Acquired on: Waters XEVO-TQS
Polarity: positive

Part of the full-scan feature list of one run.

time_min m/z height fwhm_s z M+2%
6.22 388.223 3.5e7 6 - -
6.22 388.031 3.5e7 6 - -
6.22 387.967 3.5e7 6 - -
6.22 388.159 3.3e7 6 - -
6.22 388.287 3.3e7 6 - -
6.22 388.479 3.1e7 6 - -
6.22 387.903 3.0e7 6 - -
6.22 388.351 3.0e7 6 - -
6.22 387.839 2.8e7 6 - -
6.22 388.543 2.7e7 6 - -
6.22 388.415 2.6e7 6 - -
6.22 388.607 2.5e7 6 - -
6.22 387.775 2.3e7 6 - -
6.22 387.711 1.8e7 5 - -
6.22 388.671 1.5e7 6 - -
6.22 178.193 1.3e7 18 - -
6.22 388.799 1.1e7 5 - -
6.22 388.735 1.0e7 6 - -
6.22 371.447 9.8e6 5 - -
6.22 370.935 9.6e6 6 - -
6.22 371.319 9.4e6 6 - -
6.22 371.127 9.3e6 5 - -
6.22 371.255 9.0e6 5 - -
6.22 389.055 9.0e6 5 - -
6.22 370.807 8.9e6 4 - -
6.22 388.927 8.9e6 5 - -
6.22 371.191 8.4e6 5 - -
6.22 371.063 8.0e6 6 - -
6.22 371.383 8.0e6 5 - -
6.22 177.745 8.0e6 23 - -
6.22 370.871 7.7e6 6 - -
6.22 389.183 7.6e6 6 - -
6.22 388.863 7.5e6 5 - -
6.22 388.991 7.2e6 6 - -
6.22 370.743 7.2e6 7 - -
6.22 389.119 7.0e6 5 - -
6.22 389.311 6.9e6 5 - -
6.22 370.999 6.8e6 7 - -
6.22 389.439 6.7e6 5 - -
6.22 387.647 6.5e6 6 - -
6.22 389.247 6.3e6 6 - -
6.23 178.321 8.0e6 27 - -
6.23 125.232 7.3e6 26 - -
6.23 389.375 6.7e6 7 - -
6.23 389.503 6.1e6 5 - -
6.25 125.040 7.6e6 21 - -
6.25 125.168 6.6e6 30 - -
6.28 124.976 7.4e6 26 - -
6.28 124.784 6.7e6 23 - -
6.28 124.848 6.2e6 26 - -
6.32 129.075 9.6e6 21 - -
6.33 128.755 7.7e6 14 - -
6.33 128.626 6.7e6 20 - -
6.35 129.267 8.6e6 21 - -
6.37 129.203 9.5e6 23 - -
6.37 129.331 9.3e6 20 - -
6.37 129.395 9.1e6 18 - -
6.37 129.011 8.9e6 24 - -
6.37 129.139 8.6e6 18 - -
6.37 128.947 8.0e6 22 - -
6.38 128.883 9.2e6 26 - -
6.38 128.819 7.6e6 23 - -
6.40 128.690 6.9e6 26 - -
6.47 432.274 4.4e7 6 - -
6.47 432.210 4.4e7 6 - -
6.47 432.338 4.1e7 5 - -
6.47 432.082 4.1e7 5 - -
6.47 432.018 3.8e7 5 - -
6.47 432.402 3.8e7 6 - -
6.47 431.826 2.9e7 5 - -
6.47 431.762 2.6e7 5 - -
6.47 431.698 1.6e7 4 - -
6.47 433.235 9.4e6 4 - -
6.47 433.363 9.2e6 5 - -
6.47 432.978 8.3e6 5 - -
6.47 433.299 8.0e6 5 - -
6.48 432.146 3.5e7 6 - -
6.48 432.466 3.5e7 5 - -
6.48 432.530 3.1e7 5 - -
6.48 431.890 3.0e7 5 - -
6.48 431.954 3.0e7 6 - -
6.48 432.594 2.5e7 6 - -
6.48 432.658 2.1e7 5 - -
6.48 432.722 1.4e7 6 - -
6.48 432.786 1.4e7 5 - -
6.48 432.850 1.0e7 5 - -
6.48 432.914 9.5e6 4 - -
6.48 433.171 8.7e6 4 - -
6.48 433.043 8.7e6 4 - -
6.48 433.427 7.4e6 4 - -
6.48 433.107 7.2e6 5 - -
6.65 227.758 1.2e7 14 - -
6.65 228.014 1.1e7 12 - -
6.65 227.822 1.0e7 13 - -
6.65 228.463 8.6e6 16 - -
6.65 285.197 7.8e6 14 - -
6.67 227.246 6.1e7 16 - -
6.67 227.438 5.0e7 16 - -
6.67 228.270 1.1e7 13 - -
6.67 228.142 1.1e7 14 - -
6.67 228.335 9.4e6 13 - -
6.67 228.527 6.3e6 12 - -
6.68 227.374 5.8e7 14 - -
6.68 227.502 4.3e7 14 - -
6.68 227.566 2.8e7 13 - -
6.68 285.069 8.6e6 12 - -
6.68 285.325 6.3e6 18 - -
6.70 227.054 6.7e7 13 - -
6.70 226.926 6.7e7 15 - -
6.70 227.310 6.3e7 16 - -
6.70 226.798 5.3e7 16 - -
6.70 476.196 4.1e7 5 - -
6.70 476.132 4.0e7 5 - -
6.70 476.389 3.9e7 5 - -
6.70 476.325 3.8e7 5 - -
6.70 476.260 3.7e7 5 - -
6.70 476.453 3.4e7 5 - -
6.70 476.068 3.4e7 5 - -
6.70 476.004 2.8e7 5 - -
6.70 476.517 2.8e7 5 - -
6.70 475.940 2.8e7 5 - -
6.70 475.876 2.5e7 5 - -
6.70 476.645 2.4e7 5 - -
6.70 476.581 2.3e7 5 - -
6.70 475.812 2.3e7 5 - -
6.70 227.630 1.9e7 14 - -
6.70 476.709 1.7e7 5 - -
6.70 475.748 1.6e7 4 - -
6.70 476.773 1.6e7 5 - -
6.70 476.837 1.4e7 6 - -
6.70 228.078 1.0e7 16 - -
6.70 476.965 1.0e7 5 - -
6.70 477.093 1.0e7 4 - -
6.70 227.950 9.9e6 16 - -
6.70 477.413 9.8e6 4 - -
6.70 476.901 9.7e6 5 - -
6.70 227.886 9.6e6 16 - -
6.70 477.029 9.3e6 5 - -
6.70 477.157 9.0e6 4 - -
6.70 477.349 8.3e6 4 - -
6.70 477.541 7.7e6 4 - -
6.70 475.684 6.5e6 4 - -
6.72 226.990 6.9e7 14 - -
6.72 227.182 6.6e7 14 - -
6.72 226.862 6.5e7 14 - -
6.72 227.118 6.4e7 14 - -
6.72 226.734 4.8e7 15 - -
6.72 226.670 3.8e7 15 - -
6.72 226.606 2.0e7 12 - -
6.72 227.694 1.4e7 14 - -
6.72 228.399 1.3e7 13 - -
6.72 228.206 1.1e7 14 - -
6.72 477.285 1.0e7 5 - -
6.72 477.221 8.6e6 4 - -
6.78 560.069 6.5e6 5 - -
6.80 560.453 7.4e6 6 - -
6.80 560.197 7.1e6 5 - -
6.80 560.133 6.6e6 5 - -
6.80 559.941 6.2e6 4 - -
6.90 520.374 3.5e7 5 - -
6.90 520.310 3.5e7 5 - -
6.90 520.438 3.5e7 5 - -
6.90 520.182 3.4e7 5 - -
6.90 520.054 3.2e7 5 - -
6.90 520.502 3.1e7 5 - -
6.90 520.246 3.0e7 5 - -
6.90 520.118 2.8e7 5 - -
6.90 519.990 2.7e7 5 - -
6.90 519.926 2.7e7 5 - -
6.90 520.566 2.3e7 5 - -
6.90 520.630 2.2e7 5 - -
6.90 519.862 2.1e7 5 - -
6.90 520.694 1.8e7 5 - -
6.90 520.758 1.3e7 5 - -
6.90 520.886 1.2e7 4 - -
6.90 520.822 1.1e7 5 - -
6.90 521.462 9.7e6 4 - -
6.90 521.078 9.5e6 4 - -
6.90 520.950 9.1e6 5 - -
6.90 521.334 8.8e6 4 - -
6.90 521.014 8.8e6 4 - -
6.90 521.206 7.7e6 5 - -
6.90 521.398 7.5e6 5 - -
6.92 519.798 1.8e7 5 - -
6.92 519.734 9.6e6 4 - -
6.92 521.142 8.3e6 5 - -
6.92 521.270 7.4e6 4 - -
7.00 128.434 6.2e6 15 - -
7.05 401.797 9.4e6 4 - -
7.05 402.373 8.7e6 5 - -
7.05 402.053 8.6e6 6 - -
7.05 402.437 8.5e6 7 - -
7.05 401.989 8.3e6 4 - -
7.05 402.309 8.0e6 5 - -
7.05 401.925 7.6e6 4 - -
7.05 402.117 7.5e6 4 - -
7.05 401.861 6.9e6 4 - -
7.05 402.181 6.3e6 5 - -
7.07 402.245 7.8e6 4 - -
7.08 564.167 2.6e7 5 - -
